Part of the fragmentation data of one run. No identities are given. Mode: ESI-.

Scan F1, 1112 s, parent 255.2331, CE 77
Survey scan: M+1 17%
# m/z  abundance
246.212  0.02
255.233  1.00

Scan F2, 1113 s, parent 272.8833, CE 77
# m/z  abundance
99.926  0.27
116.929  1.00
127.069  0.03
159.894  0.03
272.884  0.09

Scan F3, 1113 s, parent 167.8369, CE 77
# m/z  abundance
95.397  0.06
132.868  1.00
167.837  0.09

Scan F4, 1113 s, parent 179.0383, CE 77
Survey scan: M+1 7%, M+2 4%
# m/z  abundance
75.222  1.00
96.234  0.89
108.409  0.96
147.426  0.85
150.445  0.80

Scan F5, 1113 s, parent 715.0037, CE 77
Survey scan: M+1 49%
# m/z  abundance
78.959  0.36
152.996  0.10
253.217  0.66
255.233  0.26
281.249  1.00
282.252  0.18
410.890  0.07
497.578  0.07
577.508  0.07

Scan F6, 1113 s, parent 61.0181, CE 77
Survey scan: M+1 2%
# m/z  abundance
61.018  1.00

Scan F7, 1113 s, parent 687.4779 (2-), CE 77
# m/z  abundance
152.996  0.25
190.794  0.09
253.216  0.92
255.232  1.00
281.249  0.71
347.875  0.11
1087.901  0.12
1272.185  0.11

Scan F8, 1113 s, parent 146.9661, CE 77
# m/z  abundance
46.972  0.08
59.972  0.06
61.988  1.00
137.896  0.07

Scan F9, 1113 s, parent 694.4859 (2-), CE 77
# m/z  abundance
143.989  0.19
205.024  0.22
253.217  0.22
255.234  1.00
267.232  0.20
269.247  0.23
281.248  0.68
482.467  0.21
590.026  0.23

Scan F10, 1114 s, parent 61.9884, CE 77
# m/z  abundance
45.994  0.07
61.988  1.00

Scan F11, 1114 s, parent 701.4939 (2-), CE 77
# m/z  abundance
152.996  0.22
164.830  0.06
247.509  0.05
253.219  0.17
254.220  0.11
255.233  0.86
267.233  0.08
281.248  1.00
281.284  0.09
282.252  0.25
351.064  0.05
426.634  0.06
497.726  0.07

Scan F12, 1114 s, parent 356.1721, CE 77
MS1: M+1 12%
# m/z  abundance
50.032  0.79
52.452  1.00
55.744  0.82
60.616  0.92
61.339  0.96
61.511  0.97
71.550  0.85
72.701  0.82
83.723  0.88
91.580  0.81
312.805  0.97
327.910  0.88

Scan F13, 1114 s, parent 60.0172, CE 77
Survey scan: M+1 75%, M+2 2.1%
# m/z  abundance
59.986  0.01
60.017  1.00

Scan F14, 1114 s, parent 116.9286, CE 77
# m/z  abundance
42.733  0.01
57.526  0.01
58.098  0.01
63.986  0.01
89.801  0.01
99.926  0.36
113.300  0.01
116.929  1.00

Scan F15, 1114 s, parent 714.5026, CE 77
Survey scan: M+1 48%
# m/z  abundance
78.959  0.18
152.997  0.09
253.217  0.57
255.088  0.04
255.233  0.16
267.235  0.08
281.248  1.00
282.253  0.07
382.425  0.06
442.542  0.04

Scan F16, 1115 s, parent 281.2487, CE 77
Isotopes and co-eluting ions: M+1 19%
# m/z  abundance
83.344  0.05
281.249  1.00

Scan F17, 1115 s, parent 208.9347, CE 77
# m/z  abundance
50.132  1.00
161.278  1.00
200.062  0.89

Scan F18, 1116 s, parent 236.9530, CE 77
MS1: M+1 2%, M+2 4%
# m/z  abundance
90.039  0.03
93.990  0.03
99.926  0.29
100.934  0.07
102.014  0.03
116.929  1.00
162.917  0.05
172.149  0.03

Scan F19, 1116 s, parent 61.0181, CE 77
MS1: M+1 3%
# m/z  abundance
61.018  1.00

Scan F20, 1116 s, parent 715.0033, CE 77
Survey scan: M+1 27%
# m/z  abundance
78.959  0.24
152.996  0.09
199.171  0.05
253.218  0.58
255.233  0.24
256.236  0.05
267.233  0.06
281.213  0.03
281.249  1.00
282.252  0.19
700.973  0.06

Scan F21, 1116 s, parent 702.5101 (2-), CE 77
# m/z  abundance
152.996  0.03
253.218  0.04
255.233  0.41
255.267  0.02
256.237  0.04
267.196  0.03
267.233  1.00
267.271  0.02
281.249  0.10
282.253  0.06
452.278  0.03
702.500  0.02
1033.237  0.02

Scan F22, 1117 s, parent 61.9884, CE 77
# m/z  abundance
45.994  0.06
61.988  1.00

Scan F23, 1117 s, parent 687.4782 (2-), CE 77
# m/z  abundance
152.996  0.23
253.217  0.78
254.220  0.08
255.233  1.00
256.237  0.11
276.594  0.08
281.248  0.65
570.360  0.09
837.345  0.09
1045.017  0.08

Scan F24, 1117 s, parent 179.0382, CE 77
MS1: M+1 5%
# m/z  abundance
52.368  0.86
64.620  0.97
81.215  1.00
93.942  0.83
113.422  0.87

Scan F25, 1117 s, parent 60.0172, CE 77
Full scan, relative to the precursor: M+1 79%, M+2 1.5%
# m/z  abundance
59.985  0.01
60.017  1.00

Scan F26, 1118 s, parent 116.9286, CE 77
# m/z  abundance
84.708  0.01
99.926  0.30
116.929  1.00

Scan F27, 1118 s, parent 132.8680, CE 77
# m/z  abundance
44.008  0.08
125.157  0.08
132.868  1.00

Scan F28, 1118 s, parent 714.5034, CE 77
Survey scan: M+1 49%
# m/z  abundance
78.959  0.23
152.996  0.07
253.217  0.78
255.233  0.22
267.232  0.08
281.248  1.00
282.252  0.14
295.906  0.05
520.323  0.06
676.858  0.06

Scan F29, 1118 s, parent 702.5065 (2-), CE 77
# m/z  abundance
152.996  0.03
253.217  0.03
255.233  0.44
256.238  0.05
267.196  0.04
267.233  1.00
281.249  0.16
282.252  0.07
452.279  0.03
650.991  0.02
702.511  0.03

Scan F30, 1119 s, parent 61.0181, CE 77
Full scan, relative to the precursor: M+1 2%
# m/z  abundance
60.993  0.01
61.018  1.00

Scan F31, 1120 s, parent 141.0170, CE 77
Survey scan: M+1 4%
# m/z  abundance
57.980  0.03
59.014  1.00
68.072  0.02

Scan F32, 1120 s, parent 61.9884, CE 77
# m/z  abundance
45.994  0.06
61.988  1.00

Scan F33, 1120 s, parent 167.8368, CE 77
# m/z  abundance
44.151  0.06
45.699  0.07
47.348  0.05
56.628  0.06
68.229  0.07
69.346  0.06
86.192  0.07
105.284  0.06
117.898  0.07
131.706  0.05
132.868  1.00
167.838  0.09

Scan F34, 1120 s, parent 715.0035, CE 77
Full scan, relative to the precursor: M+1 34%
# m/z  abundance
78.959  0.32
152.995  0.11
253.217  0.60
254.220  0.07
255.233  0.21
267.234  0.07
281.249  1.00
282.252  0.20
283.261  0.05

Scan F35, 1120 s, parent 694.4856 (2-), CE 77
# m/z  abundance
152.996  0.27
253.218  0.37
255.233  1.00
267.233  0.57
281.249  0.66
291.267  0.17
454.293  0.14
507.757  0.17
534.980  0.16
647.473  0.14
802.829  0.16
807.218  0.17

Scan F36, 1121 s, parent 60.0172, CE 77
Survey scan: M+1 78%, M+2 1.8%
# m/z  abundance
59.985  0.01
60.017  1.00

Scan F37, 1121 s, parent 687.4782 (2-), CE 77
# m/z  abundance
152.996  0.25
197.343  0.06
253.218  0.76
254.221  0.16
255.233  1.00
256.238  0.09
281.249  0.62
282.252  0.06
391.225  0.07
437.008  0.05
629.081  0.06
1038.449  0.06
1168.762  0.06

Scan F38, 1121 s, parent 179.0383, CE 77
# m/z  abundance
44.282  0.94
56.728  0.84
59.547  0.83
82.375  1.00
89.733  0.83
97.781  0.92
99.260  0.85
118.961  0.98

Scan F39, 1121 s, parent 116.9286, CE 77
# m/z  abundance
53.800  0.01
72.668  0.01
99.926  0.27
116.929  1.00

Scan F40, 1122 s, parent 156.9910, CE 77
# m/z  abundance
56.059  0.33
59.014  1.00
114.934  0.32

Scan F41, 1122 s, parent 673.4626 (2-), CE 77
# m/z  abundance
152.996  0.27
253.218  1.00
255.231  0.94
1064.215  0.23

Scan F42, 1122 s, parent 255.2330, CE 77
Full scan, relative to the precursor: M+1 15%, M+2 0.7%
# m/z  abundance
101.133  0.01
255.233  1.00

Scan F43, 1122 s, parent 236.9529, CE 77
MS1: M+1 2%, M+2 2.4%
# m/z  abundance
74.036  0.03
82.052  0.03
99.926  0.31
100.934  0.05
116.929  1.00
137.921  0.03
138.839  0.03
162.917  0.05

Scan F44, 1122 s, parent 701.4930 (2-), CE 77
# m/z  abundance
152.996  0.21
160.650  0.04
223.490  0.05
253.220  0.22
254.223  0.09
255.233  0.79
256.238  0.11
267.229  0.05
281.248  1.00
282.251  0.14
352.757  0.05
400.872  0.05
664.247  0.05
917.332  0.05

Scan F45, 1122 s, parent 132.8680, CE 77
# m/z  abundance
56.026  0.06
65.015  0.13
71.014  0.08
106.041  0.12
132.868  1.00

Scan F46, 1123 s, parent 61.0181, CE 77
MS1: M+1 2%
# m/z  abundance
60.993  0.01
61.018  1.00

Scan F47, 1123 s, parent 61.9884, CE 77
# m/z  abundance
45.994  0.07
61.988  1.00

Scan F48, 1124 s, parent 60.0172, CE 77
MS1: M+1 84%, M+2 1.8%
# m/z  abundance
60.017  1.00

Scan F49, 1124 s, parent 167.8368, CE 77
# m/z  abundance
44.620  0.07
132.868  1.00
167.837  0.08

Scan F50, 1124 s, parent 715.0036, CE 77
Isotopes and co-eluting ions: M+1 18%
# m/z  abundance
78.959  0.39
152.996  0.12
253.218  0.58
255.234  0.24
256.239  0.05
281.249  1.00
281.284  0.08
282.252  0.19
301.253  0.04
358.767  0.04
508.288  0.05

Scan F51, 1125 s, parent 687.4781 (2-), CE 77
# m/z  abundance
152.996  0.19
253.217  0.83
254.221  0.14
255.233  1.00
256.237  0.08
281.249  0.66
282.251  0.09
391.230  0.10
464.276  0.06

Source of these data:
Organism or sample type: Escherichia coli
MS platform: Thermo Orbitrap Exploris 240
Run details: time: 2 h; dose: 4x MIC; strain: clinical isolate; material: bacterial cell pellet
Title: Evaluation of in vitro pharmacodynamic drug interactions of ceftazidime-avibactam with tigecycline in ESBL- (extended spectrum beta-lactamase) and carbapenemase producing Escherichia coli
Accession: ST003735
